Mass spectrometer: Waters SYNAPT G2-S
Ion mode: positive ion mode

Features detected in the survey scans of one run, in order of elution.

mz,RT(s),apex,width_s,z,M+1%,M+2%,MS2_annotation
689.3516,601,4.7e4,13,-,-,-,
814.5952,601,3.8e4,13,-,-,-,
764.9432,601,2.9e4,26,-,-,-,
760.0502,601,2.3e4,22,-,-,-,
773.3749,601,1.4e4,18,-,-,-,
845.4221,607,1.1e4,35,-,-,-,
835.5203,610,3.4e4,23,-,-,-,
596.2962,625,3.8e4,17,-,-,-,
480.2749,628,8.2e5,13,-,-,-,
462.2645,628,5.3e5,13,-,-,-,
496.2691,637,1.2e5,14,-,-,-,
478.2588,637,6.1e4,14,1,28,-,
536.2612,637,6.0e4,18,1,28,-,
558.2429,637,4.3e4,14,-,-,-,
460.2487,637,3.4e4,27,-,-,-,
335.2350,637,1.6e4,18,-,-,-,
822.6790,641,1.8e4,13,-,-,-,
820.4262,641,1.4e4,22,-,-,-,
820.1780,641,1.2e4,18,-,-,-,
137.0415,641,1.1e4,39,-,-,-,
671.3357,646,2.9e4,34,-,-,-,
673.3501,646,1.8e4,30,-,-,-,
480.2750,650,3.8e5,13,1,26,-,
464.2786,650,2.6e5,25,-,-,-,
462.2646,655,1.8e6,13,1,26,-,
538.2773,655,2.9e5,18,-,-,-,
337.2511,655,2.2e5,13,-,-,-,
560.2594,655,1.4e5,18,-,-,-,
520.2668,655,6.8e4,16,-,-,-,
631.3430,655,1.6e4,30,1,40,-,
542.2489,663,2.1e4,16,-,-,-,
355.2611,668,4.7e4,18,-,-,-,
511.2997,668,3.9e4,21,1,36,-,
471.3074,668,1.6e4,30,-,-,-,
435.2863,668,1.4e4,21,-,-,-,
373.2712,668,1.3e4,21,-,-,-,
453.2968,668,1.3e4,30,1,35,-,
391.2070,671,4.7e4,18,-,-,-,
455.3126,671,4.1e4,25,-,-,-,
513.3145,671,4.1e4,23,-,-,-,
473.3221,671,1.5e4,51,-,-,-,
489.3162,671,1.5e4,21,-,-,-,
411.3232,671,1.3e4,34,-,-,-,
509.2838,671,1.3e4,21,-,-,-,
409.3074,671,1.2e4,60,-,-,-,
497.3206,676,1.7e4,30,-,-,-,
429.2586,680,1.1e5,21,-,-,-,
353.2455,680,4.1e4,18,-,-,-,
371.2562,680,2.9e4,21,-,-,-,
504.2720,680,2.8e4,43,1,33,-,
301.2146,685,2.5e4,18,-,-,-,
439.3180,685,2.5e4,21,1,31,-,
467.3121,685,1.7e4,13,-,-,-,C30H43O4+
421.3075,685,1.5e4,21,-,-,-,
457.3273,685,1.0e4,43,-,-,-,
464.2804,689,4.5e5,21,1,26,-,
522.2829,689,8.3e4,21,-,-,-,
544.2647,689,7.8e4,35,1,29,-,
482.2909,689,2.6e4,26,-,-,-,
355.2621,693,3.8e6,13,1,25,-,
373.2723,693,5.6e5,18,-,-,-,
240.2318,693,2.1e5,16,-,-,-,
337.2515,693,1.6e5,16,-,-,-,
213.1631,693,3.5e4,16,-,-,-,
245.1530,693,3.2e4,30,-,-,-,
159.1169,693,2.7e4,16,-,-,-,
199.1478,693,2.5e4,16,-,-,-,
145.1012,693,1.8e4,16,-,-,-,
185.1322,693,1.6e4,16,-,-,-,
255.2096,693,1.5e4,21,-,-,-,
157.1009,693,1.3e4,16,-,-,-,
211.1476,693,1.3e4,21,-,-,-,
128.0622,693,1.3e4,26,-,-,-,
183.1169,693,1.1e4,18,-,-,-,
171.1170,693,1.1e4,16,-,-,-,
173.1324,693,1.0e4,21,-,-,-,
215.1787,693,1.0e4,16,-,-,-,
425.1551,698,1.9e5,18,-,-,-,
495.3049,698,2.1e4,30,-,-,-,
409.1599,701,5.8e4,21,-,-,-,
463.3029,701,1.7e4,39,-,-,-,
105.0701,701,1.2e4,21,-,-,-,
335.2182,706,1.5e4,14,-,-,-,
447.3064,706,1.1e4,34,-,-,-,
839.4551,710,5.4e4,21,-,-,-,
839.6561,710,5.0e4,21,-,-,-,
839.2549,710,4.3e4,21,1,26,-,
411.2870,710,4.1e4,21,-,-,-,
839.8568,710,3.4e4,21,-,-,-,
483.3079,710,3.3e4,26,1,37,-,
437.3030,710,3.2e4,18,1,31,-,
429.2981,710,2.1e4,21,-,-,-,
840.0575,710,2.0e4,21,-,-,-,
389.1914,710,1.8e4,18,-,-,-,
395.3284,710,1.3e4,13,-,-,-,
475.1375,715,3.5e4,42,1,36,17,
268.2627,715,3.5e4,13,-,-,-,
839.0547,715,1.7e4,21,-,-,-,
469.2915,715,1.3e4,13,-,-,-,
536.3310,715,1.0e4,25,-,-,-,
613.3336,719,1.3e4,25,-,-,-,
359.2176,719,1.1e4,17,-,-,-,
437.1915,723,3.0e5,21,-,-,-,
282.2781,723,1.5e5,16,-,-,-,
369.2774,723,9.5e4,21,1,26,-,
445.2904,723,8.7e4,21,1,24,-,
119.0859,723,7.5e4,16,-,-,-,
387.2873,723,6.2e4,26,-,-,-,
492.3061,723,2.3e4,25,1,28,-,
337.2513,723,2.0e4,21,-,-,-,
337.2338,723,1.2e4,16,-,-,-,
514.2886,723,1.2e4,25,-,-,-,
385.2335,728,5.4e4,21,-,-,-,
393.3089,728,2.3e4,17,-,-,-,
490.2879,728,1.7e4,21,-,-,-,
327.2310,728,1.6e4,17,-,-,-,
476.2776,728,1.4e4,17,-,-,-,
797.5245,728,1.2e4,35,-,-,-,
560.3298,728,1.1e4,17,-,-,-,
397.1608,731,2.0e4,39,1,31,-,
802.5313,731,1.7e4,39,1,44,-,
212.9697,731,1.6e4,39,-,-,-,
466.2965,731,1.6e4,35,-,-,-,
307.1871,731,1.1e4,17,-,-,-,
542.3217,736,1.3e6,17,1,28,5,LPC 20:5; C28H48NO7P [M+H]+
564.3034,736,3.2e5,12,1,40,-,
439.3182,736,1.3e4,34,-,-,-,
518.3212,740,3.3e5,14,1,26,-,LPC 18:3; C26H48NO7P [M+H]+
516.3037,740,2.5e5,17,1,24,-,
540.3035,740,1.1e5,14,-,-,-,
623.3134,740,7.6e4,39,1,27,-,
409.3089,740,1.4e4,14,-,-,-,
506.3221,740,1.4e4,17,-,-,-,
494.3218,745,2.2e6,16,1,25,4,
385.2722,745,5.8e5,12,1,23,-,
664.3425,745,3.7e5,12,-,-,-,
476.3111,745,7.1e4,16,-,-,-,
457.2303,745,3.6e4,21,-,-,-,
592.3245,745,2.1e4,25,-,-,-,
581.3039,745,1.2e4,21,-,-,-,
520.3377,749,5.2e6,12,1,29,-,
184.0731,749,1.0e6,18,1,5,1,
502.3267,749,1.5e5,18,-,-,-,
528.2964,749,1.2e5,21,1,22,-,
332.3297,749,5.4e4,18,-,-,-,
125.0000,749,3.1e4,18,-,-,-,
544.2655,749,1.3e4,18,-,-,-,
568.3369,753,3.8e6,21,-,-,-,
502.2908,753,3.2e6,16,1,26,-,
545.3407,753,3.2e6,12,-,-,-,
484.2801,753,6.9e5,12,1,24,-,
482.3219,753,4.5e5,16,-,-,-,
361.2723,753,3.7e5,12,1,22,-,
478.2906,753,2.7e5,16,-,-,-,
524.2722,753,2.6e5,16,1,23,-,
566.3185,753,2.4e5,16,1,28,-,
284.3305,753,1.5e5,12,-,-,-,
527.3297,753,7.7e4,18,-,-,-,
337.2724,753,6.5e4,16,-,-,-,
481.2302,753,4.1e4,21,-,-,-,
269.2257,753,2.7e4,16,-,-,-,
528.4083,758,3.2e5,14,-,-,-,
616.4603,758,2.4e5,17,-,-,-,
660.4861,758,1.3e5,17,-,-,-,
528.3058,758,9.4e4,30,1,29,-,
483.2466,758,5.1e4,21,1,26,-,
133.0860,758,2.2e4,14,-,-,-,
621.4165,758,2.1e4,21,-,-,-,
279.2310,758,1.3e4,21,-,-,-,
508.3376,761,7.9e5,17,1,25,-,
583.3214,761,8.9e4,17,1,32,-,
565.3110,761,8.2e4,17,-,-,-,
623.3138,761,7.7e4,17,1,28,-,
357.1684,761,2.1e4,17,1,31,-,
303.2310,761,1.9e4,17,-,-,-,
239.0912,761,1.4e4,17,-,-,-,
339.1580,761,1.0e4,55,-,-,-,
504.3059,766,2.3e5,17,1,25,-,
363.2879,766,3.0e4,17,-,-,-,
599.4360,766,1.7e4,30,-,-,-,
496.3387,770,8.3e6,12,1,44,7,LPC 16:0; C24H50NO7P [M+H]+
454.2908,770,1.4e6,21,-,-,-,LPE 16:0; C21H44NO7P [M+H]+
313.2730,770,7.9e5,21,-,-,-,
436.2806,770,6.9e5,18,-,-,-,
478.3273,770,5.3e5,12,1,24,-,
518.3197,770,4.0e5,18,1,25,-,C24H50NNaO7P+
570.2805,775,9.0e5,16,1,28,5,
552.2700,775,1.8e5,12,1,28,-,
592.2624,775,1.6e5,16,-,-,-,
534.2932,775,1.1e5,12,1,25,-,
385.2725,775,9.1e4,21,-,-,-,
106.0502,775,4.5e4,25,-,-,-,
459.2470,775,4.0e4,30,1,22,-,
311.2359,775,3.7e4,16,-,-,-,
301.2152,775,3.5e4,21,-,-,-,
465.2379,775,2.6e4,21,-,-,-,
608.2364,775,2.0e4,16,-,-,-,
505.2309,775,1.2e4,16,-,-,-,
522.3545,779,8.9e6,12,1,51,9,LPC 18:1; C26H52NO7P [M+H]+
480.3066,779,6.7e5,17,1,23,-,C23H47NO7P+
